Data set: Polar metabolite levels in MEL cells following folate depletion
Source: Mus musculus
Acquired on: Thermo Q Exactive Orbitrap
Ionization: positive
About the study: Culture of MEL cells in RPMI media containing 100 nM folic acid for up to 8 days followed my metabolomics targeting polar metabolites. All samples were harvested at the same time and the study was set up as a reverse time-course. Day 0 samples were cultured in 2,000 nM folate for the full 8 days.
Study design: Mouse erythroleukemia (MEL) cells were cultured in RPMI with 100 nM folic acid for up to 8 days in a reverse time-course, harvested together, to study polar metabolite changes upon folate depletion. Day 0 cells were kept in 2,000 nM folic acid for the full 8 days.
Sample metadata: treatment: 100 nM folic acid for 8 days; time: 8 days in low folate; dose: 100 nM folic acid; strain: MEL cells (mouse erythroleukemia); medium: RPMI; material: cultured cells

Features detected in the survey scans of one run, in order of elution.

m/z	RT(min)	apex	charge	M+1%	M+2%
278.134	8.64	5.2e4	-	-	-
271.182	8.64	5.1e4	-	-	-
314.034	8.65	3.3e5	-	-	-
313.983	8.65	2.3e5	1	8	-
313.050	8.65	1.2e5	-	-	-
308.091	8.67	5.5e5	-	-	-
360.140	8.67	3.1e5	1	20	-
247.092	8.67	2.5e5	-	-	-
289.041	8.67	2.5e5	-	-	-
230.113	8.67	2.3e5	-	-	-
207.061	8.67	2.1e5	-	-	-
332.045	8.67	1.4e5	-	-	-
156.984	8.67	1.3e5	-	-	-
234.108	8.67	1.2e5	-	-	-
345.002	8.67	1.1e5	-	-	-
341.008	8.67	1.0e5	1	11	109
346.124	8.67	1.0e5	-	-	-
296.023	8.67	1.0e5	-	-	-
196.007	8.67	9.7e4	-	-	-
248.113	8.67	8.6e4	-	-	-
408.079	8.67	8.2e4	-	-	-
290.002	8.67	6.8e4	-	-	-
410.022	8.67	6.1e4	-	-	-
304.067	8.67	6.0e4	-	-	-
147.029	8.71	5.6e5	-	-	-
191.066	8.71	5.5e5	-	-	-
181.037	8.71	3.1e5	-	-	-
144.029	8.71	3.1e5	-	-	-
173.056	8.71	2.7e5	-	-	-
152.983	8.71	2.4e5	-	-	-
157.013	8.71	2.3e5	-	-	-
191.103	8.71	2.3e5	-	-	-
128.034	8.71	1.8e5	-	-	-
275.135	8.71	1.8e5	-	-	-
115.957	8.71	1.8e5	-	-	-
219.061	8.71	1.7e5	-	-	-
556.051	8.71	1.4e5	-	-	-
445.054	8.71	1.1e5	-	-	-
415.211	8.71	6.1e4	-	-	-
425.157	8.71	5.9e4	-	-	-
256.821	8.71	5.6e4	-	-	-
280.162	8.71	5.5e4	-	-	-
458.236	8.71	5.4e4	-	-	-
426.141	8.71	5.2e4	-	-	-
283.049	8.73	6.8e5	-	-	-
301.074	8.73	5.6e5	-	-	-
329.105	8.73	2.2e5	-	-	-
380.048	8.73	1.1e5	-	-	-
386.146	8.73	8.1e4	-	-	-
162.076	8.75	7.2e5	-	-	-
292.102	8.75	5.6e5	1	21	-
332.146	8.75	5.6e5	-	-	-
85.028	8.75	5.5e5	-	-	-
391.053	8.75	5.4e5	-	-	-
111.008	8.75	4.9e5	-	-	-
337.160	8.75	4.7e5	-	-	-
127.039	8.75	4.6e5	-	-	-
395.047	8.75	4.3e5	-	-	-
122.027	8.75	4.2e5	-	-	-
79.229	8.75	2.9e5	-	-	-
554.055	8.75	2.5e5	-	-	-
344.041	8.75	2.4e5	-	-	-
720.018	8.75	2.3e5	-	-	-
79.007	8.75	2.3e5	-	-	-
79.451	8.75	2.3e5	-	-	-
362.101	8.75	2.0e5	-	-	-
223.097	8.75	2.0e5	-	-	-
398.109	8.75	1.8e5	-	-	-
339.139	8.75	1.7e5	-	-	-
118.050	8.75	1.5e5	-	-	-
307.026	8.75	1.5e5	-	-	-
84.044	8.75	1.5e5	-	-	-
215.066	8.75	1.5e5	-	-	-
80.948	8.75	1.4e5	-	-	-
696.141	8.75	1.4e5	-	-	-
329.118	8.75	1.2e5	-	-	-
252.125	8.75	1.1e5	-	-	-
414.177	8.75	1.0e5	-	-	-
416.225	8.75	8.9e4	-	-	-
309.094	8.75	8.5e4	-	-	-
323.000	8.75	8.3e4	-	-	-
341.044	8.75	8.3e4	-	-	-
412.105	8.75	7.9e4	-	-	-
312.093	8.75	7.8e4	-	-	-
269.976	8.75	7.8e4	-	-	-
306.029	8.75	7.3e4	-	-	-
337.050	8.75	7.0e4	-	-	-
428.084	8.75	6.7e4	-	-	-
443.059	8.75	6.6e4	-	-	-
346.999	8.75	6.6e4	-	-	-
358.171	8.75	6.2e4	-	-	-
721.054	8.79	6.9e5	-	-	-
393.050	8.79	6.0e5	-	-	-
383.115	8.79	5.5e5	-	-	-
503.050	8.79	4.4e5	-	-	-
316.055	8.79	4.4e5	-	-	-
277.194	8.79	3.8e5	-	-	-
219.026	8.79	3.3e5	-	-	-
389.056	8.79	3.3e5	-	-	-
552.059	8.79	2.2e5	-	-	-
381.115	8.79	1.5e5	-	-	-
328.113	8.79	1.5e5	-	-	-
397.044	8.79	1.4e5	-	-	-
339.047	8.79	1.3e5	-	-	-
318.077	8.81	1.4e5	-	-	-
414.064	8.82	6.7e5	-	-	-
71.072	8.82	6.6e5	-	-	-
86.096	8.82	5.8e5	-	-	-
304.586	8.82	5.8e5	-	-	-
422.050	8.82	5.2e5	-	-	-
518.038	8.82	5.0e5	-	-	-
311.108	8.82	4.2e5	-	-	-
447.050	8.82	3.3e5	-	-	-
457.139	8.82	3.3e5	-	-	-
524.136	8.84	3.4e5	-	-	-
292.156	8.84	2.1e5	-	-	-
468.140	8.84	1.8e5	-	-	-
475.148	8.84	1.0e5	-	-	-
310.112	8.86	7.3e5	-	-	-
344.073	8.86	6.5e5	-	-	-
549.136	8.86	4.3e5	-	-	-
398.645	8.86	4.2e5	-	-	-
401.639	8.86	3.9e5	-	-	-
412.117	8.86	3.6e5	-	-	-
91.743	8.86	2.9e5	-	-	-
298.064	8.86	2.7e5	-	-	-
469.197	8.88	4.4e5	-	-	-
530.191	8.88	4.0e5	-	-	-
251.124	8.90	6.7e5	-	-	-
627.172	8.90	6.4e5	-	-	-
266.096	8.90	4.3e5	-	-	-
534.185	8.90	3.9e5	-	-	-
405.634	8.90	3.8e5	-	-	-
277.083	8.94	6.5e5	-	-	-
666.130	8.94	6.3e5	-	-	-
166.063	8.94	5.2e5	-	-	-
545.181	8.94	2.4e5	-	-	-
364.079	8.97	6.5e5	-	-	-
258.152	8.97	6.1e5	-	-	-
116.071	8.97	5.2e5	-	-	-
321.106	8.97	4.7e5	-	-	-
384.065	8.97	3.7e5	-	-	-
297.068	8.97	3.2e5	-	-	-
72.081	8.97	3.1e5	-	-	-
457.125	8.97	3.0e5	-	-	-
296.057	8.99	1.1e5	-	-	-
396.157	9.01	4.7e5	-	-	-
316.162	9.01	2.2e5	-	-	-
491.626	9.01	1.7e5	-	-	-
133.063	9.05	5.4e5	-	-	-
97.991	9.05	2.7e5	-	-	-
245.233	9.05	2.6e5	-	-	-
405.208	9.05	2.4e5	-	-	-
338.050	9.05	1.8e5	-	-	-
318.077	9.05	1.3e5	-	-	-
159.149	9.09	4.3e5	-	-	-
214.091	9.09	4.3e5	-	-	-
164.085	9.09	3.4e5	-	-	-
172.116	9.09	3.2e5	-	-	-
114.091	9.09	3.2e5	-	-	-
309.129	9.09	3.2e5	-	-	-
302.071	9.09	2.7e5	-	-	-
158.154	9.09	2.7e5	-	-	-
760.583	9.09	2.5e5	-	-	-
257.970	9.09	2.3e5	-	-	-
214.180	9.09	2.0e5	-	-	-
468.141	9.09	2.0e5	-	-	-
320.114	9.09	1.9e5	-	-	-
364.702	9.09	1.4e5	-	-	-
399.187	9.09	1.2e5	-	-	-
460.269	9.09	8.2e4	-	-	-
343.153	9.11	2.9e5	-	-	-
228.195	9.13	7.3e5	-	-	-
975.909	9.13	7.3e5	-	-	-
209.077	9.13	5.8e5	-	-	-
149.023	9.13	4.5e5	-	-	-
976.243	9.13	4.3e5	-	-	-
232.042	9.13	4.1e5	-	-	-
180.087	9.13	3.5e5	-	-	-
214.032	9.13	3.4e5	-	-	-
154.044	9.13	2.6e5	-	-	-
128.107	9.13	2.4e5	-	-	-
147.168	9.13	1.9e5	-	-	-
307.026	9.13	1.7e5	-	-	-
426.047	9.13	1.7e5	-	-	-
391.101	9.13	1.6e5	-	-	-
398.109	9.13	1.3e5	-	-	-
340.153	9.13	1.2e5	-	-	-
162.076	9.13	1.2e5	-	-	-
301.074	9.13	1.2e5	-	-	-
292.156	9.13	9.6e4	-	-	-
432.238	9.13	9.5e4	-	-	-
414.065	9.13	7.0e4	-	-	-
370.052	9.14	5.6e5	1	10	-
350.074	9.14	1.5e5	-	-	-
321.095	9.14	7.8e4	-	-	-
258.153	9.14	6.4e4	-	-	-
123.040	9.16	6.3e5	-	-	-
203.053	9.16	5.3e5	-	-	-
158.165	9.16	5.2e5	-	-	-
376.128	9.16	4.4e5	-	-	-
239.139	9.16	3.9e5	-	-	-
190.107	9.16	3.6e5	-	-	-
89.107	9.16	3.5e5	-	-	-
284.196	9.16	2.7e5	-	-	-
190.035	9.16	1.8e5	-	-	-
146.045	9.16	1.7e5	-	-	-
208.045	9.16	1.6e5	-	-	-
342.073	9.16	1.4e5	-	-	-
386.146	9.16	1.3e5	-	-	-
348.574	9.16	1.2e5	-	-	-
394.352	9.16	1.2e5	-	-	-
335.094	9.16	1.1e5	-	-	-
284.079	9.16	9.9e4	-	-	-
417.039	9.16	7.9e4	-	-	-
330.264	9.16	7.4e4	-	-	-
313.143	9.16	6.5e4	-	-	-
276.074	9.16	5.4e4	-	-	-
409.183	9.16	5.3e4	-	-	-
383.399	9.18	2.6e5	1	30	-
377.203	9.18	1.2e5	-	-	-
339.263	9.18	9.5e4	-	-	-
438.379	9.18	7.1e4	-	-	-
320.090	9.20	7.1e5	-	-	-
170.058	9.20	5.4e5	-	-	-
261.108	9.20	4.9e5	1	12	-
694.125	9.20	4.8e5	1	31	-
276.195	9.20	3.1e5	1	26	-
210.196	9.20	2.9e5	-	-	-
119.090	9.20	2.6e5	-	-	-
82.014	9.20	2.4e5	-	-	-
330.139	9.20	2.2e5	-	-	-
195.122	9.20	1.7e5	-	-	-
258.245	9.20	1.5e5	-	-	-
436.342	9.20	1.5e5	-	-	-
275.135	9.20	1.3e5	-	-	-
298.096	9.20	1.3e5	-	-	-
415.042	9.20	9.8e4	-	-	-
431.384	9.20	9.3e4	1	21	-
386.026	9.20	8.0e4	-	-	-
388.254	9.20	7.1e4	-	-	-
385.726	9.20	6.8e4	-	-	-
358.980	9.20	6.3e4	-	-	-
469.071	9.20	5.7e4	-	-	-
273.253	9.22	1.9e5	-	-	-
465.106	9.22	1.1e5	-	-	-
136.062	9.24	6.1e5	-	-	-
235.634	9.24	5.7e5	-	-	-
130.159	9.24	5.0e5	-	-	-
171.149	9.24	3.8e5	-	-	-
189.123	9.24	3.5e5	-	-	-
428.036	9.24	3.1e5	-	-	-
470.261	9.24	2.0e5	1	12	-
433.331	9.24	1.8e5	-	-	-
226.180	9.24	1.7e5	-	-	-
353.120	9.24	1.7e5	-	-	-
212.212	9.24	1.6e5	-	-	-
349.108	9.24	1.2e5	-	-	-
186.196	9.24	1.2e5	-	-	-
471.230	9.24	1.1e5	-	-	-
324.217	9.24	8.6e4	-	-	-
279.118	9.24	8.3e4	-	-	-
516.122	9.24	6.9e4	-	-	-
331.030	9.24	6.5e4	-	-	-
300.201	9.24	6.2e4	-	-	-
542.068	9.26	4.0e5	1	48	-
358.164	9.26	1.8e5	-	-	-
365.087	9.26	7.8e4	-	-	-
277.102	9.26	7.1e4	-	-	-
73.789	9.28	6.9e5	-	-	-
283.067	9.28	5.9e5	-	-	-
210.072	9.28	5.5e5	-	-	-
309.048	9.28	4.0e5	1	20	-
278.033	9.28	3.3e5	1	3	-
191.040	9.28	2.5e5	-	-	-
291.640	9.28	1.9e5	-	-	-
296.043	9.28	1.6e5	-	-	-
266.123	9.28	1.4e5	-	-	-
335.063	9.28	1.3e5	-	-	-
524.058	9.28	1.2e5	-	-	-
333.085	9.28	1.1e5	-	-	-
462.181	9.28	9.9e4	-	-	-
327.008	9.28	9.5e4	-	-	-
456.166	9.28	9.3e4	-	-	-
382.115	9.28	8.8e4	-	-	-
311.149	9.28	8.7e4	-	-	-
395.049	9.28	8.3e4	-	-	-
263.002	9.28	7.7e4	-	-	-
147.134	9.31	7.0e5	-	-	-
185.032	9.31	6.2e5	-	-	-
298.039	9.31	5.4e5	-	-	-
130.010	9.31	5.0e5	-	-	-
315.114	9.31	4.2e5	1	8	5
442.127	9.31	3.8e5	1	7	-
146.980	9.31	3.0e5	-	-	-
110.027	9.31	3.0e5	-	-	-
132.102	9.31	2.7e5	-	-	-
297.084	9.31	1.7e5	-	-	-
455.117	9.31	1.7e5	-	-	-
467.054	9.31	1.6e5	-	-	-
147.107	9.31	1.5e5	-	-	-
367.150	9.31	1.3e5	-	-	-
420.332	9.31	1.3e5	-	-	-
379.071	9.31	1.2e5	-	-	-
259.092	9.31	1.1e5	-	-	-
258.046	9.31	1.1e5	-	-	-
256.175	9.31	1.0e5	-	-	-
374.131	9.31	1.0e5	-	-	-
329.145	9.31	9.8e4	-	-	-
368.152	9.31	7.8e4	-	-	-
293.145	9.33	5.6e5	-	-	-
429.136	9.33	1.5e5	1	12	-
537.087	9.33	1.2e5	-	-	-
272.171	9.33	9.5e4	-	-	-
151.048	9.35	6.2e5	-	-	-
345.077	9.35	6.0e5	1	19	26
938.654	9.35	4.1e5	-	-	-
152.032	9.35	3.4e5	-	-	-
348.140	9.35	3.1e5	1	6	-
191.066	9.35	2.7e5	-	-	-
390.096	9.35	2.5e5	1	35	-
331.092	9.35	2.2e5	-	-	-
281.134	9.35	2.0e5	-	-	-
536.165	9.35	1.8e5	-	-	-
477.162	9.35	1.8e5	1	10	-
385.172	9.35	1.7e5	-	-	-
353.076	9.35	1.6e5	-	-	-
461.184	9.35	1.4e5	-	-	-
389.177	9.35	1.3e5	-	-	-
488.359	9.35	1.3e5	-	-	-
295.058	9.35	1.1e5	-	-	-
366.064	9.35	1.1e5	-	-	-
532.383	9.35	9.9e4	-	-	-
315.127	9.37	3.1e5	-	-	-
144.982	9.39	5.7e5	-	-	-
130.089	9.39	5.5e5	-	-	-
112.039	9.39	3.3e5	-	-	-
170.061	9.39	2.9e5	-	-	-
521.110	9.39	2.3e5	1	14	-
283.059	9.39	1.9e5	-	-	-
393.291	9.39	1.8e5	-	-	-
75.031	9.39	1.6e5	-	-	-
526.431	9.39	1.3e5	-	-	-
394.352	9.39	1.2e5	-	-	-
507.126	9.41	4.9e5	1	12	3
147.087	9.43	6.3e5	-	-	-
147.062	9.43	4.9e5	-	-	-
323.145	9.43	4.2e5	-	-	-
147.095	9.43	2.9e5	-	-	-
130.099	9.43	2.6e5	-	-	-
431.562	9.43	2.1e5	1	6	-
417.069	9.43	1.7e5	-	-	-
146.045	9.43	1.5e5	-	-	-
360.150	9.43	1.4e5	-	-	-
506.130	9.43	1.4e5	-	-	-
313.011	9.43	1.2e5	1	7	-
462.115	9.43	1.1e5	-	-	-
85.028	9.47	4.4e5	-	-	-
351.055	9.47	1.8e5	-	-	-
257.124	9.47	1.5e5	-	-	-
484.113	9.47	1.5e5	-	-	-
318.025	9.47	1.4e5	-	-	-
495.100	9.47	1.3e5	-	-	-
350.074	9.47	9.1e4	-	-	-
369.050	9.47	8.0e4	-	-	-
368.082	9.50	6.2e5	1	15	-
361.182	9.50	5.0e5	1	13	-
133.067	9.50	4.4e5	-	-	-
331.062	9.50	3.6e5	-	-	-
111.008	9.50	3.2e5	-	-	-
697.144	9.50	3.0e5	-	-	-
130.090	9.50	2.7e5	-	-	-
202.180	9.50	2.2e5	-	-	-
102.128	9.50	2.1e5	-	-	-
97.028	9.50	1.9e5	-	-	-
523.072	9.50	1.9e5	1	40	-
170.096	9.50	1.8e5	-	-	-
435.019	9.50	1.8e5	-	-	-
361.171	9.50	1.6e5	-	-	-
442.089	9.50	1.6e5	1	15	-
374.041	9.50	1.5e5	-	-	-
545.091	9.50	1.3e5	-	-	-
255.058	9.50	1.2e5	-	-	-
423.110	9.50	1.0e5	-	-	-
258.072	9.50	9.7e4	-	-	-
365.557	9.50	9.5e4	-	-	-
347.039	9.50	9.2e4	-	-	-
256.175	9.50	9.0e4	-	-	-
432.238	9.50	8.9e4	-	-	-
428.097	9.50	8.5e4	-	-	-
292.972	9.50	8.3e4	-	-	-
393.082	9.50	8.2e4	-	-	-
436.341	9.50	8.1e4	-	-	-
287.096	9.50	8.0e4	-	-	-
527.081	9.50	7.9e4	-	-	-
376.067	9.50	7.9e4	-	-	-
439.551	9.50	7.7e4	-	-	-
417.009	9.50	7.5e4	-	-	-
380.088	9.50	7.3e4	-	-	-
305.134	9.50	7.0e4	-	-	-
